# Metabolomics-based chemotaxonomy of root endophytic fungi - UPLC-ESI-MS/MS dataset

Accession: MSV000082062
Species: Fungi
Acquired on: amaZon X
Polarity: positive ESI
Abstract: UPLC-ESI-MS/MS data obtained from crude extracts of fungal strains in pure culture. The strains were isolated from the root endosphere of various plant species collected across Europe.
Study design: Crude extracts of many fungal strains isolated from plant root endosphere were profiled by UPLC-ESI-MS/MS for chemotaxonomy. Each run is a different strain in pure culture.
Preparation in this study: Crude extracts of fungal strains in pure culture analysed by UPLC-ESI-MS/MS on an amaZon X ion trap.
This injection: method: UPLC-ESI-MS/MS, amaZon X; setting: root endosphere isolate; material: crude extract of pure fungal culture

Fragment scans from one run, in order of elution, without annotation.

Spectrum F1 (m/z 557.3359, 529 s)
Ion m/z  norm. int.
510.927  3
512.976  4
514.010  3
522.902  1
523.952  3
524.953  34
525.952  27
526.934  7
527.112  1
528.915  1
538.946  100
539.946  31
540.942  4

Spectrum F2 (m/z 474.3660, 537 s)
Ion m/z  norm. int.
318.062  6
380.946  6
381.887  6
389.849  7
408.006  5
410.088  6
416.137  5
425.951  88
426.934  34
428.101  8
430.916  24
436.061  5
454.113  21
454.893  11
455.111  8
456.103  100
456.326  7
457.110  47

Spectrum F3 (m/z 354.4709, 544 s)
Ion m/z  norm. int.
123.090  2
125.068  2
266.195  3
277.159  2
294.203  45
295.179  7
312.195  8
336.153  100
337.162  21

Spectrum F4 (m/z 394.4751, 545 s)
Ion m/z  norm. int.
184.928  6
223.993  4
226.950  5
233.931  4
242.147  4
251.245  4
263.960  4
304.053  3
333.035  16
349.044  3
351.036  3
363.928  3
372.713  7
373.060  5
374.073  14
375.011  4
376.174  100
377.098  14

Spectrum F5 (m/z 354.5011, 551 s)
Ion m/z  norm. int.
109.114  2
111.132  1
137.070  2
165.071  2
184.139  2
266.154  3
270.154  2
277.226  4
280.085  1
294.178  44
295.176  14
308.181  2
312.210  12
313.055  2
313.253  2
336.164  100
336.662  1
337.142  24

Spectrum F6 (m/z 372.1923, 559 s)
Ion m/z  norm. int.
193.053  1
237.092  1
255.093  1
277.183  3
284.147  1
294.203  1
295.099  1
310.229  12
311.227  2
312.322  3
335.199  2
336.327  2
352.160  90
353.177  25
354.201  100
355.165  17

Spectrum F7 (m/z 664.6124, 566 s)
Ion m/z  norm. int.
335.997  6
389.137  4
421.055  8
449.033  3
493.124  8
494.148  4
533.166  6
549.185  4
551.216  18
552.142  5
606.266  100
607.240  34
608.284  7
620.249  3
645.349  11
646.287  77
647.312  31
648.268  4

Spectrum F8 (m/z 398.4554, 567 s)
Ion m/z  norm. int.
111.022  1
127.984  1
146.087  4
229.022  1
235.147  1
296.205  4
313.074  1
337.218  1
338.203  92
339.178  23
340.118  2
350.260  4
352.218  3
353.178  2
364.334  1
380.198  100
381.190  21
382.151  1

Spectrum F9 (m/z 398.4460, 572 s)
Ion m/z  norm. int.
145.999  5
198.980  4
231.030  3
238.986  3
241.005  4
296.176  10
297.114  4
316.984  3
323.015  9
338.189  92
339.207  23
353.169  4
362.085  5
368.318  3
378.182  10
379.030  11
380.211  100
381.223  22

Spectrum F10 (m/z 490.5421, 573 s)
Ion m/z  norm. int.
229.984  2
245.022  1
248.147  1
255.944  5
273.962  2
291.935  7
298.047  1
298.965  3
315.984  1
341.887  2
378.022  1
436.089  18
437.146  6
454.138  91
455.101  34
472.123  100
473.151  30
474.146  2

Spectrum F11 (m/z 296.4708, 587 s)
Ion m/z  norm. int.
109.022  49
111.040  100
125.107  74
153.085  19
169.145  22
224.146  45
240.178  26
246.928  41
277.024  56
277.248  42
278.959  31
279.156  5

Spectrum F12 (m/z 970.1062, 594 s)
Ion m/z  norm. int.
314.337  4
425.080  12
443.017  6
485.158  5
525.149  6
543.281  4
556.210  24
598.275  38
638.309  100
639.275  25
654.327  3
656.369  87
657.373  23
919.334  3
932.682  4
933.388  3
943.525  4
951.476  6

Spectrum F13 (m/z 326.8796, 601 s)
Ion m/z  norm. int.
184.142  1
186.142  100
187.128  10
310.218  30

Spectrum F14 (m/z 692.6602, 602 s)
Ion m/z  norm. int.
218.022  11
232.019  12
336.018  50
350.091  14
352.039  51
366.035  32
463.095  11
465.074  13
479.118  13
565.239  47
579.263  80
580.199  15
634.276  28
635.282  10
646.290  13
673.383  12
674.305  100
675.350  41

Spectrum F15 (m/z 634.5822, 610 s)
Ion m/z  norm. int.
218.080  10
235.977  4
308.027  42
309.032  11
326.019  6
336.037  56
337.029  12
353.999  4
421.072  29
422.041  6
449.083  14
521.175  100
522.145  21
523.076  4
549.209  24
550.175  6
614.238  7
617.245  4

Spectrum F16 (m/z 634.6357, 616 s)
Ion m/z  norm. int.
218.021  12
307.981  46
309.039  8
326.012  7
336.024  50
337.068  8
421.048  27
422.011  8
449.090  10
450.136  6
491.152  7
521.149  100
522.141  21
529.232  5
549.234  33
550.245  7
617.318  58
618.296  15

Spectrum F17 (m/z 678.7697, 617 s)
Ion m/z  norm. int.
220.936  3
255.067  6
283.069  3
291.063  19
292.108  4
308.978  5
334.790  3
335.076  4
367.106  3
535.125  9
536.177  4
642.054  3
648.179  3
658.336  4
660.516  6
660.994  12
661.333  100
662.313  35

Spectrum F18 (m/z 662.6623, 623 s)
Ion m/z  norm. int.
218.053  18
219.003  2
220.028  2
236.081  4
336.024  96
337.045  23
337.946  3
354.080  10
435.083  2
449.054  34
450.072  8
463.098  2
467.150  2
549.196  100
550.197  26
551.261  3
563.267  3
643.323  4

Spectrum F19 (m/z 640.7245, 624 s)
Ion m/z  norm. int.
186.084  9
196.034  100
197.059  8
210.058  2
214.033  40
215.128  5
314.021  2
398.924  2
399.233  2
427.052  21
444.835  2
499.181  3
512.218  2
527.173  38
528.153  9
612.303  13
613.338  5
622.057  2

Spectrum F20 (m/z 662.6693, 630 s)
Ion m/z  norm. int.
196.062  2
218.031  14
232.037  2
235.963  3
336.023  100
337.013  18
337.998  3
353.992  8
449.084  29
450.060  4
451.143  2
467.137  2
549.185  90
550.170  21
551.192  6
642.327  5
643.209  3
645.377  2

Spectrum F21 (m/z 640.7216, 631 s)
Ion m/z  norm. int.
186.013  4
196.053  100
197.025  8
214.030  47
215.018  3
268.078  3
314.045  5
399.850  2
414.236  2
427.047  28
428.079  4
445.028  2
527.169  38
528.199  12
611.875  2
612.303  18
613.304  5
622.233  3

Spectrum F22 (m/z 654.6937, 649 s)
Ion m/z  norm. int.
186.039  5
196.064  91
197.102  10
200.084  7
210.065  100
211.105  11
214.065  51
215.050  5
228.051  32
427.101  14
441.092  23
459.127  6
527.162  26
528.174  9
541.178  36
542.182  12
626.363  34
627.394  5

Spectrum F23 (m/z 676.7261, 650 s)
Ion m/z  norm. int.
218.076  19
232.045  9
236.039  5
336.044  93
337.005  16
350.066  49
351.033  10
354.043  8
368.039  5
449.119  19
463.110  27
464.081  4
549.213  44
550.209  8
563.231  100
564.197  21
565.242  4
656.365  16

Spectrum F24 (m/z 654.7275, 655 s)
Ion m/z  norm. int.
196.031  83
197.015  5
210.035  100
211.112  9
214.003  59
215.002  6
227.992  13
314.104  8
315.051  7
328.015  5
427.047  9
441.083  24
458.475  7
527.203  24
528.104  9
541.212  36
542.160  12
626.342  11

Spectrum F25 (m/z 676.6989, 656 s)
Ion m/z  norm. int.
217.985  18
232.018  8
336.034  100
337.039  18
350.056  58
351.061  9
354.037  12
368.018  7
449.037  17
450.041  6
463.120  29
464.095  4
549.208  40
550.198  10
563.236  96
564.227  26
656.315  5
657.273  4

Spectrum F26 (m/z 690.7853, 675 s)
Ion m/z  norm. int.
218.012  8
232.076  16
232.990  3
249.968  4
336.038  39
337.033  7
350.032  100
351.065  18
368.007  11
463.115  29
464.131  4
477.193  15
563.218  91
564.206  17
565.268  5
577.251  43
578.231  11
670.364  6

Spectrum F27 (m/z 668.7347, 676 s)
Ion m/z  norm. int.
196.033  30
200.056  7
210.075  100
211.053  7
214.053  15
228.017  33
229.044  3
441.123  20
455.078  10
455.256  4
458.995  6
541.180  23
542.043  5
555.277  14
556.224  7
640.070  4
640.328  10
641.340  3

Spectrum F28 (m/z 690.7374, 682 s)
Ion m/z  norm. int.
217.983  7
232.041  23
233.003  5
250.066  4
336.013  43
337.069  10
350.048  100
351.075  20
352.024  4
354.016  5
368.044  9
463.104  24
464.110  5
477.137  13
563.228  89
564.211  22
577.269  46
578.268  11

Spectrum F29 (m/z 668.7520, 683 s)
Ion m/z  norm. int.
196.035  23
197.008  3
200.022  6
210.043  100
211.001  8
214.009  20
228.072  30
229.008  3
314.051  3
328.032  3
441.092  13
442.057  4
455.094  11
541.231  30
542.204  8
555.196  12
556.286  4
640.308  10

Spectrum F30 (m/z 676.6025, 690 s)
Ion m/z  norm. int.
218.027  14
235.907  7
336.054  99
337.058  16
350.013  61
350.995  10
354.057  12
368.055  7
449.069  10
463.066  27
547.250  11
549.205  35
550.218  12
561.135  7
563.230  100
564.212  19
668.353  89
669.346  9

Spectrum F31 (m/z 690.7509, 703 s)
Ion m/z  norm. int.
217.997  6
232.025  22
233.047  4
250.072  4
336.052  47
337.003  8
350.052  100
351.016  17
354.063  9
368.054  7
463.098  31
464.066  6
477.087  14
563.227  92
564.225  18
577.221  54
578.218  11
671.328  4

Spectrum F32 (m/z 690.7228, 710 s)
Ion m/z  norm. int.
210.042  5
218.015  8
232.022  22
250.048  4
336.021  49
337.017  11
350.032  100
351.046  28
353.969  6
368.013  11
463.116  28
464.081  7
477.134  9
563.236  90
564.209  21
565.235  4
577.205  58
578.211  10

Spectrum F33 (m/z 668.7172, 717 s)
Ion m/z  norm. int.
186.020  4
196.012  19
200.068  5
210.082  100
211.109  12
214.032  12
228.042  38
229.004  4
314.002  3
328.002  4
441.122  16
442.110  3
455.131  8
459.115  3
541.216  35
542.179  8
555.250  11
640.307  12

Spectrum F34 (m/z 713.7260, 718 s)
Ion m/z  norm. int.
210.051  17
211.058  3
228.079  5
309.992  4
380.946  2
441.161  2
455.151  2
541.233  4
555.198  3
622.421  2
640.364  21
668.368  100
669.330  29
693.296  2
693.555  2
694.386  6
695.617  4
696.404  39

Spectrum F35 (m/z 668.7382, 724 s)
Ion m/z  norm. int.
196.049  21
200.080  8
210.065  100
211.094  9
214.029  14
228.020  40
328.076  5
414.086  3
441.085  14
442.066  7
455.083  5
541.207  38
542.178  10
555.244  11
556.209  3
625.130  4
640.306  19
641.221  3

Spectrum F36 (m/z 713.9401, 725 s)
Ion m/z  norm. int.
210.040  17
211.048  3
228.025  7
296.206  31
541.142  3
640.385  21
648.603  22
660.559  4
666.598  12
667.934  4
668.381  85
669.363  27
678.540  45
679.533  3
694.528  9
695.377  3
695.595  3
696.560  100

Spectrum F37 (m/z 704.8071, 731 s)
Ion m/z  norm. int.
210.018  2
232.019  16
233.005  2
250.052  5
350.040  100
351.024  21
352.010  3
368.052  11
369.047  2
477.142  30
478.112  6
495.141  2
577.276  91
578.280  25
579.217  4
590.251  2
684.419  2
685.418  2

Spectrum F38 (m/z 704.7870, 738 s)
Ion m/z  norm. int.
210.031  2
232.022  19
232.985  2
249.981  3
251.013  2
350.045  100
351.024  16
364.088  2
368.045  10
369.023  2
477.143  23
478.164  5
495.218  3
577.260  85
578.267  21
579.290  5
684.365  2
685.316  3

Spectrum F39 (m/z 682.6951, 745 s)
Ion m/z  norm. int.
200.003  5
210.078  100
211.046  14
228.032  41
242.096  2
296.009  2
328.094  9
373.147  1
428.029  2
455.124  20
456.115  5
474.180  1
555.219  42
556.195  9
654.316  11
655.317  2
663.423  3
664.183  1

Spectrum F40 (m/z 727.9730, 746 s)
Ion m/z  norm. int.
210.045  18
211.038  3
228.058  6
455.055  2
472.998  2
555.163  4
555.336  1
556.243  3
654.446  2
682.366  100
683.337  24

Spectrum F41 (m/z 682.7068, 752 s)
Ion m/z  norm. int.
200.050  4
210.055  100
211.062  12
228.032  30
229.060  3
328.083  3
328.964  2
428.047  3
455.093  20
456.131  2
555.238  32
556.200  9
569.303  1
654.135  1
654.422  5
655.470  2
676.283  2
677.324  3

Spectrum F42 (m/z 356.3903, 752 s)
Ion m/z  norm. int.
296.236  60
297.224  11
314.201  1
338.200  100
339.182  24

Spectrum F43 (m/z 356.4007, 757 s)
Ion m/z  norm. int.
268.129  2
296.221  57
297.216  12
315.281  1
338.198  100
339.208  23

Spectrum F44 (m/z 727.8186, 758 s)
Ion m/z  norm. int.
210.086  25
211.006  2
228.062  10
229.037  2
368.190  3
455.089  6
456.189  1
473.136  2
555.274  6
556.242  2
654.440  3
676.576  2
681.611  2
682.396  100
683.327  25
708.678  1
721.393  2
722.400  3

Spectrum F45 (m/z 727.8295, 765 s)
Ion m/z  norm. int.
210.075  20
211.078  2
228.076  8
314.313  1
368.198  1
375.165  10
376.176  7
455.170  4
555.285  6
556.238  3
636.458  4
637.581  2
654.417  1
682.388  100
683.357  24
690.303  1
708.520  3
709.431  2

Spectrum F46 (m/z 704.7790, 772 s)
Ion m/z  norm. int.
209.969  2
232.044  15
233.097  3
250.021  5
350.031  100
351.045  16
352.006  2
363.989  1
367.995  11
369.013  3
477.099  22
478.144  7
495.212  2
577.238  79
578.260  19
579.206  4
590.269  2
685.320  2

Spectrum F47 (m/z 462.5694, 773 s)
Ion m/z  norm. int.
132.178  2
148.012  26
150.083  1
166.029  100
166.986  10
316.891  1
396.960  1
414.983  6
417.072  3
426.149  1
443.995  3
444.208  5
445.166  4
446.203  2

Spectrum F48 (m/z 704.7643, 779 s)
Ion m/z  norm. int.
231.993  18
233.011  4
249.979  3
350.051  100
351.013  24
352.110  3
364.039  2
368.029  13
477.128  24
478.165  5
495.136  3
577.277  91
578.266  22
579.227  5
590.255  2
660.387  3
684.369  3
685.393  3

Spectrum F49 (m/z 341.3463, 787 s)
Ion m/z  norm. int.
109.149  46
111.095  63
123.104  43
125.043  10
135.117  10
137.138  29
149.030  18
151.136  11
164.205  15
173.129  11
178.910  9
215.205  11
249.161  17
265.141  22
267.009  28
285.164  100
286.139  17
312.131  11

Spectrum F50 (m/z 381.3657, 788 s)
Ion m/z  norm. int.
125.959  12
159.138  16
199.022  16
211.116  17
238.114  18
249.053  68
257.084  8
281.084  8
285.084  16
293.115  9
297.178  9
301.989  15
309.115  11
353.678  13
354.179  15
362.154  100
363.147  35
364.182  68

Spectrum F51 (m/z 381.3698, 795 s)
Ion m/z  norm. int.
111.043  6
251.022  8
279.084  4
294.164  15
296.116  5
306.013  5
310.264  7
320.959  7
322.178  6
324.221  32
326.116  8
346.063  21
347.170  10
352.327  7
362.123  32
362.895  6
363.253  7
364.211  100

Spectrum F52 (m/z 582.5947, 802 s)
Ion m/z  norm. int.
242.949  13
268.863  2
285.930  100
286.907  15
287.963  2
296.166  1
336.203  2
426.145  1
522.299  3
523.500  3
550.244  1
553.184  1
562.430  6
563.401  3
564.341  3
564.515  1
565.280  6
566.361  2

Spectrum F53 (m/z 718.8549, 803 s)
Ion m/z  norm. int.
231.997  10
246.012  13
350.040  38
351.000  6
364.044  80
364.988  15
378.154  4
382.071  7
419.058  4
477.088  7
491.190  17
575.413  10
591.292  100
592.316  19
699.392  6
700.513  5
701.468  6
707.847  4

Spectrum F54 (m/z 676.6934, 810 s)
Ion m/z  norm. int.
218.046  15
232.040  15
336.024  100
337.036  23
350.064  47
350.997  9
354.077  11
368.040  8
449.100  18
463.103  31
464.169  6
549.208  51
550.247  6
563.242  99
564.243  22
588.575  9
656.416  7
673.266  5

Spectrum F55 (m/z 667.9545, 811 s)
Ion m/z  norm. int.
296.240  32
297.220  6
308.221  6
314.217  5
324.215  10
325.243  4
326.210  18
353.282  7
354.243  10
368.196  3
369.186  5
372.178  10
631.631  18
632.681  8
647.627  2
649.662  100
650.644  38
662.337  16

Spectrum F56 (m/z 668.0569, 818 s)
Ion m/z  norm. int.
210.076  11
283.159  42
296.215  20
297.211  8
311.170  53
324.216  12
326.263  12
354.131  7
369.150  7
372.185  12
631.630  10
632.684  8
647.452  17
648.332  6
649.697  100
650.629  36
662.330  19
665.389  9

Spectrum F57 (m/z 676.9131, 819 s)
Ion m/z  norm. int.
217.999  8
231.991  7
296.171  11
336.006  92
337.009  17
350.026  51
351.026  8
354.004  12
364.223  9
382.223  35
383.158  14
449.121  13
463.131  27
464.117  7
549.251  42
550.139  10
563.213  100
564.184  23

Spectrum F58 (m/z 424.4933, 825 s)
Ion m/z  norm. int.
128.007  2
154.033  3
172.050  1
296.193  9
297.224  3
338.254  3
350.221  17
351.244  5
360.246  6
361.216  2
378.188  3
379.224  1
388.216  2
396.223  5
397.243  2
406.200  100
407.204  30
408.248  3

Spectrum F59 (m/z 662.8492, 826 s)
Ion m/z  norm. int.
218.028  14
236.010  3
335.992  80
337.029  14
350.201  3
354.038  8
365.233  3
449.080  30
450.044  5
467.155  3
495.198  6
549.183  100
550.186  17
551.222  13
607.308  3
643.491  3
644.462  3
645.519  2

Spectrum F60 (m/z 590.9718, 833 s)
Ion m/z  norm. int.
294.191  36
295.228  6
296.235  21
297.231  3
310.218  3
312.214  100
313.216  19
324.210  3
338.200  49
339.195  11
352.204  2
546.520  2
562.586  6
563.534  2
570.506  2
572.612  44
573.591  23
574.462  4

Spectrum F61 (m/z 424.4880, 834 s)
Ion m/z  norm. int.
127.988  3
140.141  2
153.953  4
296.142  5
296.317  2
297.245  2
350.209  16
351.183  4
352.268  3
360.266  4
361.196  2
378.310  2
388.241  3
396.220  7
404.250  7
405.336  3
406.216  100
407.239  33

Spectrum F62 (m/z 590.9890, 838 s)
Ion m/z  norm. int.
294.214  30
295.187  6
296.197  20
297.257  4
306.229  2
310.147  5
312.211  100
313.210  17
324.158  3
338.239  48
339.219  10
340.225  5
546.610  2
562.541  3
563.553  3
572.602  33
573.513  16
574.582  4

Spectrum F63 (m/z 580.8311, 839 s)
Ion m/z  norm. int.
283.919  6
284.896  1
285.898  10
295.682  1
296.181  100
297.182  16
314.233  2
381.261  1
546.323  2
547.315  2
550.390  3
560.432  6
561.386  3
562.554  3
563.179  2
563.491  16
564.428  4
574.463  1

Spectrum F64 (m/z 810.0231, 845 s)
Ion m/z  norm. int.
345.901  2
395.088  2
398.056  3
407.159  3
409.222  3
425.131  19
426.143  5
427.109  2
443.098  53
444.117  13
451.118  6
499.155  99
500.124  26
501.168  2
608.179  2
761.504  100
762.508  51
763.471  11

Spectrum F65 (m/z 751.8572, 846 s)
Ion m/z  norm. int.
235.063  5
265.043  5
289.079  7
291.108  9
347.146  7
349.143  18
365.133  12
367.083  100
368.056  25
369.089  9
383.073  7
385.125  8
409.138  6
705.360  7
710.268  5
715.451  9
733.477  54
734.440  35

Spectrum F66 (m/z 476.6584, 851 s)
Ion m/z  norm. int.
164.991  37
180.036  38
189.011  20
203.028  4
206.038  6
217.005  7
282.202  18
283.140  5
294.168  28
296.216  41
297.252  7
426.316  8
427.279  4
441.209  95
442.213  23
458.244  100
459.232  33
460.204  7

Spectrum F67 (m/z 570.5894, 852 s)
Ion m/z  norm. int.
197.949  3
229.020  4
246.938  11
255.837  3
256.925  41
258.016  4
271.840  10
273.952  3
296.244  31
297.233  7
301.000  3
312.141  3
324.173  42
382.282  3
536.261  5
551.303  4
552.292  100
553.286  42

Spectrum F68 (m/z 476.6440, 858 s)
Ion m/z  norm. int.
165.019  30
174.042  9
180.035  36
181.037  5
188.986  21
203.052  5
206.037  8
217.020  7
282.217  14
294.210  26
295.293  6
296.198  29
297.237  7
426.241  9
441.247  100
442.210  34
458.277  85
459.269  33

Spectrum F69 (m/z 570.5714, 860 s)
Ion m/z  norm. int.
247.056  8
256.966  100
257.956  15
269.940  80
270.954  75
271.984  44
272.916  12
273.973  22
296.238  16
312.253  8
324.170  23
371.045  11
456.166  14
550.302  36
551.403  12
552.320  74
553.300  22
568.310  19

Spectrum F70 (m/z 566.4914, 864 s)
Ion m/z  norm. int.
199.066  1
226.944  9
256.970  3
269.952  81
270.962  10
273.004  1
273.935  3
296.183  100
297.179  30
298.193  3
298.365  1
518.174  1
546.455  1
550.287  3

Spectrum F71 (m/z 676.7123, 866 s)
Ion m/z  norm. int.
218.045  14
232.030  9
336.029  99
337.017  12
350.030  51
351.023  9
354.026  13
368.025  4
449.094  14
450.053  3
463.101  30
464.149  8
549.200  40
550.223  10
563.235  100
564.219  27
565.213  6
656.364  5

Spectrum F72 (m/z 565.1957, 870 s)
Ion m/z  norm. int.
226.952  2
269.954  32
296.196  100
297.200  20
298.179  2
475.115  2
476.027  2
517.677  1
518.197  2

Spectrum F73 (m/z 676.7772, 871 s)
Ion m/z  norm. int.
218.004  16
232.021  10
336.046  95
337.072  18
350.037  48
351.081  8
354.028  10
449.097  14
463.095  29
464.139  5
481.080  5
549.212  40
550.232  8
563.211  100
564.220  24
565.202  5
657.284  4
659.571  3

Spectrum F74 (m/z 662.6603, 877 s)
Ion m/z  norm. int.
218.041  14
236.077  3
336.016  100
336.979  16
337.994  3
354.030  7
405.052  3
449.076  33
450.036  4
467.122  3
489.230  3
495.123  9
549.194  93
550.207  27
551.186  13
607.411  7
643.324  3
644.440  3
